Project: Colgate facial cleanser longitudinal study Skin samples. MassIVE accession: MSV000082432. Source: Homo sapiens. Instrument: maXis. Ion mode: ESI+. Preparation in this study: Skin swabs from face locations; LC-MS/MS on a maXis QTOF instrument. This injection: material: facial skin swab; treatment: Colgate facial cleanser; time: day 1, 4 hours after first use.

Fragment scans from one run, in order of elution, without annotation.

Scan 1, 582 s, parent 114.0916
mass = 114.0916 113.0671 114.0685
Relative = 999 180 106

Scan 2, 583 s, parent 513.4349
mass = 513.4377 271.1735 305.2503 227.2031 189.1643 282.2751 300.2022 510.4055 111.0863 161.1079 273.1956 245.1659 283.2740 217.1981 510.5128 511.5140 191.1919 165.1652 318.7948 265.0872 287.2515 254.2437 272.1899 215.1800 255.2594 95.0882 185.0753 271.2608 121.0993 133.0789 479.4294 211.0592 107.0843 283.1666 226.2162 253.1620
Relative = 999 904 156 146 140 107 105 88 86 84 82 75 75 74 72 70 69 68 66 65 65 64 64 61 59 56 56 56 55 55 55 54 53 53 52 51

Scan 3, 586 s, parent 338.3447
mass = 338.3412 133.1024 223.1356 293.2155 121.1026 149.1301 320.2468 321.2466 191.1404 179.1798 293.1409 136.0537 179.0979 307.1992 209.0736 223.2003
Relative = 999 182 182 169 160 150 150 150 144 125 125 119 103 100 94 60

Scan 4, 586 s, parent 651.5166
mass = 651.5248 403.3348 237.1206 95.0824 251.2608 243.2165 341.3495 416.3611 316.3039 649.4921 329.1544 99.0427 557.4390 309.2944 395.4052 334.2892 253.2213 255.2393 83.0827 334.2754 175.1421 369.3495 398.3127 398.3665 317.2289 283.2640 412.4070 95.0477 124.0879 494.4471 649.5284 556.4550 446.3226 402.3249 263.0668 636.5836
Relative = 999 245 148 131 127 122 122 119 117 109 107 104 102 101 101 96 89 89 87 87 84 80 80 79 74 69 69 64 62 59 59 57 55 50 42 42

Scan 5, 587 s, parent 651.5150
mass = 651.5176 402.3312 334.2758 343.1719 412.4147 147.1214 118.0913 286.2603 394.4034 175.1343 561.4438 649.4963 187.1412 283.2711 329.1649 87.0371 197.1167 272.2615 299.2608 605.3867 105.0689 269.2435 370.3315 649.5820 181.1647 137.1280 648.5021 135.1126 355.0657 251.2057 264.2644 649.5406 126.1371 339.2941 209.1888 313.2809
Relative = 999 128 125 101 93 89 79 75 75 74 74 73 72 69 68 66 63 63 62 62 61 60 60 60 57 55 54 51 51 50 50 50 48 46 45 44

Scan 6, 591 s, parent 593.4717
mass = 593.4753 310.3053 309.3333 169.0887 327.2484 578.5502 591.5200 547.0754 327.1608 160.0816 279.1475 576.6007 282.2758 135.0777 267.1523 311.2600 148.0510 294.2874 165.0885 237.2217 339.2939 467.9772 235.2007 297.2662 411.3664 574.5794 327.3384 591.7411 349.2572 343.0204 350.2729 357.0621 576.5733 533.4975 163.1103 277.1574
Relative = 999 184 127 65 59 59 59 58 55 48 48 48 45 44 44 43 42 40 38 37 37 34 32 32 32 32 31 31 30 29 29 29 29 28 28 28

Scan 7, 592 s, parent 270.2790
mass = 270.2826 230.0791 225.2197 211.0994
Relative = 999 300 216 183

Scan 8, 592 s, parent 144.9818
mass = 121.9657 144.9821
Relative = 999 888

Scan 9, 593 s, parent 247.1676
mass = 124.0869 214.1144 123.0784 125.0873 189.1148 232.0504 206.1304
Relative = 999 187 179 163 131 54 43

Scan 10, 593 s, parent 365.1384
mass = 365.1367 363.1980 317.0998 175.1503 363.2504 243.0878 320.1978 306.1693 363.1654 119.0879 363.3141 180.1102 197.0738
Relative = 999 114 112 99 99 92 83 80 78 72 63 62 42

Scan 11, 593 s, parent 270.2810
mass = 270.2819 242.1148 251.1961 229.1226 153.0942 149.1399 237.2191 193.1609 254.2492 99.0410 172.0556 217.2000 166.0902 268.2525
Relative = 999 259 236 222 199 196 189 166 149 143 133 126 90 53

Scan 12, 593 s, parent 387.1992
mass = 387.1978 385.1841 125.0535 221.1601 101.0713 341.1841 385.2641 197.1125 326.0140 339.2469 351.2561 342.1971
Relative = 999 256 241 208 190 162 162 160 147 135 111 33

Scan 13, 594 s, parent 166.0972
mass = 166.0991 124.0864 125.0817
Relative = 999 146 39

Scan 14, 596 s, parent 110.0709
mass = 110.0692 99.5080
Relative = 999 22

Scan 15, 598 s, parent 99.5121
mass = 97.0112 88.0046 87.0027 92.9516 86.9466 90.9479 88.0977 98.0034
Relative = 999 629 201 172 140 114 76 55

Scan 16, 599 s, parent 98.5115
mass = 87.0037 96.0070 90.9481 90.0085
Relative = 999 257 157 78

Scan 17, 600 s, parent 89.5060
mass = 87.0041 77.0039
Relative = 999 40

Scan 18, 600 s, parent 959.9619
mass = 959.9608 155.0791 957.9291 477.8596 372.1860 234.8860 291.1618 193.1197 278.9853 770.3451 510.7981 235.1485 779.2419 415.0515 274.1478 195.1122 95.0488 461.8559 277.1781 806.4635 638.7925 107.0469 246.1147 244.8641 472.7151 658.7341 757.7813 783.8601 933.8018 285.0159 185.0939 224.1024 500.3139 772.7743 341.2145 359.1852
Relative = 999 95 83 78 77 72 72 70 69 68 65 64 64 63 62 59 58 58 56 56 55 54 54 52 52 52 52 52 52 51 50 50 50 49 48 48
